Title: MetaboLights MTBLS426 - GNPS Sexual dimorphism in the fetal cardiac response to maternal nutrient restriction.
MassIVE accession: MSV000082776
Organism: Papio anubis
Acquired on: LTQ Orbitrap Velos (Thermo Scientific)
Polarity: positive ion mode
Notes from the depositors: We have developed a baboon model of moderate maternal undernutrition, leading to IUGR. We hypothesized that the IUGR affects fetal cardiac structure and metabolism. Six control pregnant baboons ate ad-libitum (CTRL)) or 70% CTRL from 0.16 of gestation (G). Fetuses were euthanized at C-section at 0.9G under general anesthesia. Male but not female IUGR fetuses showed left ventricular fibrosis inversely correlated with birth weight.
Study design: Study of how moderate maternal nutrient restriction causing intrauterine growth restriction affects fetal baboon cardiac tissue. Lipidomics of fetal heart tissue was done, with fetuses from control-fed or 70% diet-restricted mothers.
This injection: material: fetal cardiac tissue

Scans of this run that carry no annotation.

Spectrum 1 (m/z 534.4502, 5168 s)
409.3326(131) / 439.3295(132) / 447.4786(155) / 448.8735(149) / 474.7420(329) / 475.4446(196) / 477.3013(158) / 499.4004(109) / 516.5995(999) / 517.4716(521)

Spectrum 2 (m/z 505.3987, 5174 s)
411.4444(114) / 417.4770(249) / 431.7263(139) / 445.3757(429) / 447.4603(251) / 461.4069(182) / 487.5600(999) / 488.4630(470) / 489.5092(159) / 496.8606(170)

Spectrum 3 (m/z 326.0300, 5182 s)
199.9980(144) / 251.2379(151) / 252.2730(220) / 265.1215(134) / 266.1296(999) / 267.1673(534) / 284.3260(161) / 307.3352(289) / 308.3708(801) / 309.3781(239)

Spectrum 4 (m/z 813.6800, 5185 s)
183.9930(999) / 528.3172(50) / 673.6691(72) / 728.7396(31) / 753.6807(72) / 754.6385(186) / 755.7271(136) / 756.6501(37) / 771.7010(117) / 795.7474(271)

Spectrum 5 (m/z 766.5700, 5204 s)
184.0116(989) / 495.6003(109) / 521.6627(84) / 526.5066(139) / 577.6766(79) / 625.6700(999) / 707.6818(635) / 723.7508(148) / 748.7563(49) / 749.7307(119)

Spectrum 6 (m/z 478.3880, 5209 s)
337.2529(132) / 393.0503(157) / 397.2281(114) / 419.3104(258) / 420.3129(253) / 443.4241(121) / 450.6608(118) / 459.4472(129) / 460.4731(999) / 461.4350(480)

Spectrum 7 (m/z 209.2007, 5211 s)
99.1144(136) / 100.0911(266) / 135.1028(98) / 149.0607(287) / 151.1859(79) / 163.1707(126) / 167.1056(408) / 167.9608(168) / 191.2225(999) / 192.1206(204)

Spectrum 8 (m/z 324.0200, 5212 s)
222.9765(421) / 264.0030(394) / 264.9868(999)

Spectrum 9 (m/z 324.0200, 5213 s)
193.2232(166) / 212.9814(133) / 234.2138(148) / 263.2896(219) / 264.1668(663) / 265.1171(409) / 266.2271(212) / 282.1857(212) / 306.2820(999) / 307.3470(327)

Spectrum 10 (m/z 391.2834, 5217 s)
71.0343(151) / 113.0387(247) / 148.9782(999) / 167.0080(242) / 261.1891(95) / 279.1760(997) / 373.3443(37)

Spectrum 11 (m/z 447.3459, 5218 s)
85.0566(278) / 99.0276(242) / 141.0619(874) / 148.9758(98) / 289.1393(999) / 307.2387(373) / 429.4321(53) / 431.2405(30)

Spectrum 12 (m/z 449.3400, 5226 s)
106.9406(290) / 138.0011(469) / 149.0237(999) / 164.0651(343) / 179.0266(870) / 197.0385(297) / 221.1224(348) / 226.9669(336) / 352.3479(337) / 362.0432(335)

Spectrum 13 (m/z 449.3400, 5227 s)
99.0307(147) / 141.1248(363) / 142.1853(300) / 288.9843(150) / 290.1258(492) / 291.1487(523) / 389.2816(294) / 391.1825(185) / 431.3684(999) / 440.8295(150)

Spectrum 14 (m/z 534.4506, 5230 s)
416.4928(198) / 449.3155(315) / 454.3955(173) / 474.2351(284) / 475.2520(232) / 476.3860(223) / 490.3504(232) / 498.5447(213) / 516.5421(876) / 517.4445(999)

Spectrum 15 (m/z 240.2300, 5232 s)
86.0948(318) / 179.0095(155) / 180.9196(999) / 181.9527(500) / 194.1978(292) / 198.1246(149) / 204.1040(86) / 205.1770(158) / 222.2750(485) / 223.1762(387)

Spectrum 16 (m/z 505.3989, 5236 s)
343.0177(75) / 379.2309(71) / 421.1484(60) / 433.3672(69) / 445.4342(353) / 447.2495(569) / 449.2119(100) / 487.4651(999) / 488.4915(96) / 496.8928(216)

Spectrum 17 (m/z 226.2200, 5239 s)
100.1131(222) / 141.1825(516) / 166.0620(946) / 167.1880(540) / 168.1884(179) / 182.0184(180) / 185.0721(347) / 198.1766(299) / 208.1901(999) / 209.1115(407)

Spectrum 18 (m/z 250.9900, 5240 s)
223.9769(187) / 241.9875(845) / 250.9877(999)

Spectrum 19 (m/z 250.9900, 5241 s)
109.1221(213) / 116.9988(123) / 132.1433(132) / 149.1850(112) / 163.1655(116) / 175.1072(277) / 181.0845(105) / 214.8383(115) / 223.2443(196) / 233.2561(999)

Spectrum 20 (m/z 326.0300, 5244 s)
127.0823(60) / 244.1432(99) / 258.9968(114) / 266.0825(999) / 267.1054(454) / 268.2510(102) / 269.3358(85) / 284.1565(294) / 307.3249(270) / 308.3591(352)

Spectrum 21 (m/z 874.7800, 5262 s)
573.7064(40) / 574.7509(29) / 575.6711(999) / 576.8517(35) / 577.6937(549) / 601.0101(40) / 601.6797(778) / 603.6787(322) / 839.9751(68) / 857.9305(514)

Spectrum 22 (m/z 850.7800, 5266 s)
549.5856(139) / 550.6477(75) / 551.5977(472) / 576.7199(97) / 577.6281(999) / 578.6241(56) / 579.6418(112) / 597.6679(41) / 791.7473(69) / 833.8445(76)

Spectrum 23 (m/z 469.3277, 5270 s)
329.1901(999) / 330.1971(101) / 391.3409(52) / 409.2117(205) / 410.2633(71) / 411.3647(89) / 427.3508(98) / 450.5302(59) / 451.4197(375) / 452.4071(548)

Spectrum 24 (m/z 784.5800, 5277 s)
184.0192(999) / 185.0499(37) / 600.6620(39) / 601.6686(113) / 724.6975(148) / 725.6254(901) / 726.6773(79) / 765.8356(49) / 766.9939(70) / 767.8127(38)

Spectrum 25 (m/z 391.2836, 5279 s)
113.0686(279) / 148.9795(999) / 166.9748(251) / 261.0593(125) / 279.1425(795) / 373.4229(37)

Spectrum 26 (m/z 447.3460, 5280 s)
85.0580(261) / 99.0519(224) / 141.0913(867) / 148.9979(76) / 289.1496(999) / 307.2310(353) / 429.4969(60) / 431.1866(22)

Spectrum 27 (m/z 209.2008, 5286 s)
80.9990(122) / 126.1040(121) / 139.1450(129) / 148.9057(471) / 152.9824(165) / 165.0285(237) / 167.0709(131) / 167.9973(220) / 177.0333(106) / 191.0897(999)

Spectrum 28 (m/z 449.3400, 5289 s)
141.0347(430) / 142.1052(288) / 289.2337(168) / 290.1718(338) / 291.1115(395) / 365.4105(163) / 389.4174(250) / 390.4203(132) / 391.2515(155) / 431.4550(999)

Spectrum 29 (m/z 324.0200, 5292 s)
222.9766(428) / 264.0031(379) / 264.9869(999)

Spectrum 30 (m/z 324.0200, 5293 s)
132.9679(91) / 179.1369(157) / 235.2275(129) / 264.1676(879) / 265.1184(305) / 278.2249(279) / 282.1295(297) / 305.3133(331) / 306.2666(999) / 307.2714(347)
